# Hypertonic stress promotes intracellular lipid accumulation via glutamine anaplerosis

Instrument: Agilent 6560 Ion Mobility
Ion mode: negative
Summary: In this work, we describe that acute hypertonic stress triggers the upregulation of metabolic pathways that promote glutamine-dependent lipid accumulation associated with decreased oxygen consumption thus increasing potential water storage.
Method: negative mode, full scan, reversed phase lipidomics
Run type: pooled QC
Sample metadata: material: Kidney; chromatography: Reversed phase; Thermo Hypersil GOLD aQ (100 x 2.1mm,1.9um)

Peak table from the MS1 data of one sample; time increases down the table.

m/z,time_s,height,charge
575.2891,670,1.2e4,-
169.0865,670,1.2e4,-
649.6072,670,1.2e4,-
805.6559,670,1.2e4,-
287.1158,670,1.2e4,-
717.3771,670,1.2e4,-
699.3753,670,1.2e4,-
493.2629,670,1.2e4,-
327.2531,670,1.2e4,-
357.1894,670,1.2e4,-
529.2988,670,1.1e4,-
529.2551,670,1.1e4,-
471.2574,670,1.1e4,-
521.2563,670,1.1e4,-
863.6897,670,1.1e4,-
489.2311,670,1.1e4,-
583.3103,670,1.1e4,-
631.3130,670,1.1e4,-
657.3499,670,1.1e4,-
643.3382,670,1.1e4,-
577.2787,670,1.1e4,-
729.3819,670,1.1e4,-
607.3654,670,1.1e4,-
693.3656,670,1.1e4,-
571.2889,670,1.1e4,-
837.6727,670,1.1e4,-
789.4208,670,1.1e4,-
445.2053,670,1.1e4,-
513.3021,670,1.1e4,-
391.1963,670,1.1e4,-
630.3134,670,1.1e4,-
835.6785,670,1.0e4,-
477.2678,670,1.0e4,-
317.1592,670,1.0e4,-
627.3309,670,1.0e4,-
271.1906,670,1.0e4,-
515.2836,670,1.0e4,-
681.3700,670,1.0e4,-
563.5028,670,1.0e4,-
359.1695,670,1.0e4,-
645.3793,670,1.0e4,-
477.2327,670,9.9e3,-
153.0916,670,9.8e3,-
512.2365,670,9.8e3,-
697.3754,670,9.7e3,-
553.4453,670,9.6e3,-
688.3453,670,9.6e3,-
663.3911,670,9.2e3,-
552.2643,670,9.0e3,-
299.1850,670,8.9e3,-
511.3243,671,2.1e4,-
758.5280,671,2.0e4,1
145.0503,671,2.0e4,-
111.0449,671,2.0e4,-
747.3822,671,1.8e4,1
709.5917,671,1.8e4,1
841.5149,671,1.7e4,-
691.5843,671,1.6e4,-
265.1478,671,1.6e4,-
871.5427,671,1.6e4,-
768.5541,671,1.6e4,-
491.2827,671,1.6e4,-
586.4963,671,1.5e4,-
447.2221,671,1.5e4,-
649.5730,671,1.5e4,-
789.5268,671,1.5e4,-
547.3113,671,1.5e4,-
431.2271,671,1.5e4,-
563.3057,671,1.5e4,-
563.2320,671,1.5e4,-
601.3181,671,1.4e4,-
273.1337,671,1.4e4,-
553.4845,671,1.4e4,-
387.2011,671,1.4e4,-
461.2373,671,1.4e4,-
585.3066,671,1.4e4,-
790.5161,671,1.4e4,-
415.2319,671,1.4e4,-
777.6605,671,1.3e4,-
589.3040,671,1.3e4,-
449.2373,671,1.3e4,-
143.0710,671,1.3e4,-
649.3244,671,1.3e4,-
591.3372,671,1.3e4,-
199.0061,671,1.3e4,-
425.3253,671,1.2e4,-
605.2993,671,1.2e4,-
579.2920,671,1.2e4,-
567.3047,671,1.2e4,-
429.2104,671,1.2e4,-
533.2561,671,1.2e4,-
547.2652,671,1.2e4,-
901.5396,671,1.2e4,-
673.3521,671,1.2e4,-
535.3111,671,1.2e4,-
259.1178,671,1.2e4,-
527.2704,671,1.2e4,-
543.2834,671,1.2e4,-
637.3294,671,1.2e4,-
756.5175,671,1.2e4,-
635.3158,671,1.1e4,-
593.3029,671,1.1e4,-
849.6923,671,1.1e4,-
599.3115,671,1.1e4,-
691.3583,671,1.1e4,-
791.6539,671,1.1e4,-
299.2217,671,1.1e4,-
355.2845,671,1.1e4,-
591.2900,671,1.1e4,-
667.5607,671,1.1e4,-
589.3552,671,1.1e4,-
273.0975,671,1.1e4,-
695.3627,671,1.1e4,-
525.2823,671,1.1e4,-
501.2683,671,1.1e4,-
867.6895,671,1.1e4,-
501.2302,671,1.1e4,-
315.1442,671,1.0e4,-
671.3546,671,1.0e4,-
715.3819,671,1.0e4,-
447.2574,671,1.0e4,-
535.2694,671,1.0e4,-
443.2266,671,1.0e4,-
467.3724,671,1.0e4,-
441.3198,671,1.0e4,-
509.4548,671,9.9e3,-
411.3102,671,9.8e3,-
327.2170,671,9.6e3,-
539.4973,671,9.4e3,-
515.3193,671,9.4e3,-
411.3466,671,9.1e3,-
679.5845,672,2.5e4,1
721.6247,672,2.5e4,1
651.5553,672,2.4e4,1
231.0869,672,2.2e4,-
766.5275,672,1.9e4,1
737.6192,672,1.9e4,1
663.5830,672,1.8e4,-
735.6231,672,1.7e4,-
781.4964,672,1.6e4,-
679.6175,672,1.6e4,-
788.5258,672,1.5e4,-
779.6449,672,1.5e4,-
677.5683,672,1.5e4,-
481.4261,672,1.4e4,-
187.0606,672,1.4e4,-
581.3097,672,1.4e4,-
579.4973,672,1.3e4,-
139.0762,672,1.3e4,-
663.3339,672,1.2e4,-
373.1857,672,1.2e4,-
201.0764,672,1.2e4,-
733.3840,672,1.2e4,-
539.4659,672,1.1e4,-
629.3240,672,1.1e4,-
739.6019,672,1.1e4,-
794.5329,672,1.1e4,-
705.5990,672,1.1e4,-
429.2474,672,1.1e4,-
417.2111,672,1.1e4,-
581.5440,672,1.1e4,-
355.2476,672,1.1e4,-
565.4814,672,1.1e4,-
628.3186,672,1.0e4,-
465.2333,672,1.0e4,-
127.0012,672,9.9e3,-
608.2903,672,9.8e3,-
369.3004,672,9.7e3,-
144.9916,673,2.2e4,-
749.6277,673,1.9e4,1
665.5641,673,1.8e4,-
605.5494,673,1.7e4,-
665.6023,673,1.5e4,-
683.3721,673,1.1e4,-
439.3772,673,1.1e4,-
766.6283,673,9.9e3,-
734.4834,674,1.5e4,-
176.9979,675,1.3e4,-
918.5460,675,1.3e4,-
129.0188,676,1.4e4,-
905.0545,676,7.8e3,-
694.4295,677,7.9e3,-
363.0093,678,1.1e4,-
664.4188,678,1.1e4,-
751.0420,678,1.0e4,-
591.0297,678,1.0e4,-
659.0337,678,9.7e3,-
295.0074,678,7.8e3,-
445.0149,679,1.1e4,-
307.0049,679,1.0e4,-
599.0275,679,1.0e4,-
209.0025,679,9.8e3,-
787.0454,679,9.0e3,-
194.9893,680,1.2e4,-
226.9962,680,1.1e4,-
264.9910,680,1.1e4,-
563.0241,680,1.1e4,-
617.0301,680,1.0e4,-
224.9982,680,9.3e3,-
813.5357,681,1.9e4,1
685.5282,681,1.5e4,1
786.5177,681,1.3e4,-
487.0188,681,1.3e4,-
286.9989,681,1.2e4,-
379.0049,681,1.1e4,-
511.0218,681,1.0e4,-
299.0034,681,9.7e3,-
315.0009,681,7.9e3,-
1449.0666,681,7.9e3,1
218.9877,681,7.6e3,-
660.4599,682,1.8e4,1
357.0038,682,1.3e4,-
469.0183,682,1.1e4,-
597.0286,682,1.1e4,-
285.0003,682,1.1e4,-
381.0073,682,1.1e4,-
537.0224,682,1.1e4,-
1475.0734,682,1.0e4,1
517.0191,682,9.8e3,-
241.0072,682,9.7e3,-
707.0385,682,9.6e3,-
665.0396,682,9.6e3,-
162.9823,682,9.1e3,-
867.5379,683,2.1e4,1
451.0149,683,1.2e4,-
355.0106,683,1.2e4,-
301.0038,683,1.1e4,-
499.0224,683,1.1e4,-
427.0150,683,1.0e4,-
549.0230,683,1.0e4,-
541.0249,683,1.0e4,-
727.0395,683,9.8e3,-
274.9989,683,9.7e3,-
272.9967,683,9.6e3,-
257.0031,683,9.2e3,-
553.0246,683,9.2e3,-
327.0054,683,8.5e3,-
273.0145,683,8.3e3,-
269.0009,684,1.4e4,-
367.0082,684,1.0e4,-
681.0355,684,9.4e3,-
219.0037,684,9.1e3,-
409.0120,684,9.0e3,-
292.9954,684,8.9e3,-
311.0025,684,8.7e3,-
901.0542,684,7.6e3,-
309.0006,685,1.4e4,-
369.0053,685,1.2e4,-
236.9968,685,1.1e4,-
643.0335,685,1.1e4,-
441.0126,685,1.1e4,-
583.0279,685,1.0e4,-
753.0437,685,9.4e3,-
713.0426,685,8.7e3,-
244.9957,685,8.5e3,-
255.0039,685,7.9e3,-
405.0137,686,1.4e4,-
259.0006,686,1.3e4,-
423.0110,686,1.3e4,-
401.0092,686,1.2e4,-
437.0168,686,1.2e4,-
601.0295,686,1.1e4,-
333.0077,686,1.1e4,-
479.0196,686,1.0e4,-
673.0359,686,1.0e4,-
687.0370,686,1.0e4,-
387.0145,686,1.0e4,-
242.9873,686,9.9e3,-
441.0154,686,9.2e3,-
825.0480,686,8.8e3,-
433.0129,687,1.3e4,-
757.5020,687,1.2e4,-
247.0000,687,1.1e4,-
411.0120,687,1.1e4,-
407.0097,687,9.6e3,-
228.9907,687,7.7e3,-
540.4633,688,2.3e4,1
688.4880,688,2.2e4,1
816.5018,688,1.9e4,1
1478.0438,688,1.2e4,1
447.0164,688,1.1e4,-
804.5191,688,1.1e4,-
619.0308,688,1.0e4,-
797.0467,688,9.5e3,-
769.0438,688,9.3e3,-
806.5038,688,9.2e3,-
429.0155,688,9.0e3,-
263.0031,688,9.0e3,-
631.0298,688,8.7e3,-
323.0084,689,1.3e4,-
925.5051,689,1.2e4,-
304.9982,689,1.0e4,-
523.0221,689,9.4e3,-
266.9993,689,8.9e3,-
293.0005,689,8.9e3,-
315.0045,689,8.8e3,-
933.0561,689,7.7e3,-
1587.0467,690,1.3e4,1
651.0336,690,1.1e4,-
611.0303,690,1.0e4,-
647.0338,690,1.0e4,-
773.0439,690,9.6e3,-
347.0065,690,9.3e3,-
819.0491,690,9.1e3,-
155.0711,690,8.5e3,-
337.0278,690,8.3e3,-
305.0199,690,7.7e3,-
587.0271,691,1.0e4,-
571.0279,691,9.7e3,-
843.0509,691,8.8e3,-
705.0395,691,8.8e3,-
1504.0578,692,1.3e4,1
515.0208,692,1.1e4,-
483.0174,692,1.1e4,-
667.0356,692,9.9e3,-
252.9904,692,7.8e3,-
939.0591,692,7.6e3,-
714.5055,693,1.8e4,-
533.0235,693,1.0e4,-
801.0474,693,9.6e3,-
789.0459,693,9.4e3,-
791.5187,693,9.3e3,-
1613.0616,694,1.7e4,1
694.4304,694,1.6e4,-
664.4183,694,1.6e4,1
449.0146,694,1.1e4,-
641.0331,694,1.1e4,-
693.4686,694,9.5e3,-
911.5521,694,9.3e3,-
731.0408,694,9.2e3,-
799.0473,694,9.0e3,-
733.5047,694,8.9e3,-
781.0458,694,8.6e3,-
859.0515,694,8.2e3,-
951.5200,695,1.9e4,1
319.0019,695,1.5e4,-
391.0066,695,1.2e4,-
254.9873,695,1.1e4,-
435.0132,695,1.1e4,-
313.0051,695,1.1e4,-
377.0091,695,1.0e4,-
665.0354,695,1.0e4,-
565.0260,695,1.0e4,-
573.0271,695,9.3e3,-
507.0212,695,9.3e3,-
535.0227,695,9.1e3,-
783.0457,695,8.9e3,-
603.0271,695,8.9e3,-
895.0549,695,7.8e3,-
853.5664,695,7.7e3,-
280.9986,696,1.3e4,-
204.9906,696,1.3e4,-
457.0151,696,1.1e4,-
543.0250,696,1.1e4,-
385.0091,696,1.1e4,-
321.0071,696,9.9e3,-
491.0184,696,9.7e3,-
765.0445,696,9.6e3,-
216.9913,696,9.2e3,-
807.0472,696,9.1e3,-
763.0440,696,9.0e3,-
855.0512,696,8.5e3,-
241.0047,696,8.2e3,-
883.0541,696,7.8e3,-
937.0589,696,7.7e3,-
339.3264,697,2.3e4,-
339.0070,697,1.4e4,-
242.9909,697,1.2e4,-
527.0230,697,1.2e4,-
439.0133,697,1.1e4,-
361.0089,697,1.0e4,-
517.0205,697,1.0e4,-
721.0404,697,1.0e4,-
459.0180,697,9.7e3,-
725.0408,697,9.6e3,-
677.0344,697,9.6e3,-
605.0295,697,9.4e3,-
409.0100,697,9.2e3,-
219.0029,697,8.5e3,-
811.0488,697,8.3e3,-
841.0496,697,8.0e3,-
1194.9216,697,7.6e3,-
467.0150,698,1.2e4,-
529.0234,698,1.1e4,-
359.0032,698,1.1e4,-
633.0325,698,1.1e4,-
557.0262,698,1.0e4,-
757.0426,698,9.6e3,-
755.0433,698,9.6e3,-
759.0422,698,8.7e3,-
279.0022,698,8.6e3,-
821.0482,698,8.4e3,-
255.0039,698,8.1e3,-
223.0002,698,7.6e3,-
769.5019,699,2.4e4,-
473.0149,699,1.1e4,-
607.0309,699,1.0e4,-
443.0151,699,1.0e4,-
389.0091,699,1.0e4,-
371.0107,699,9.9e3,-
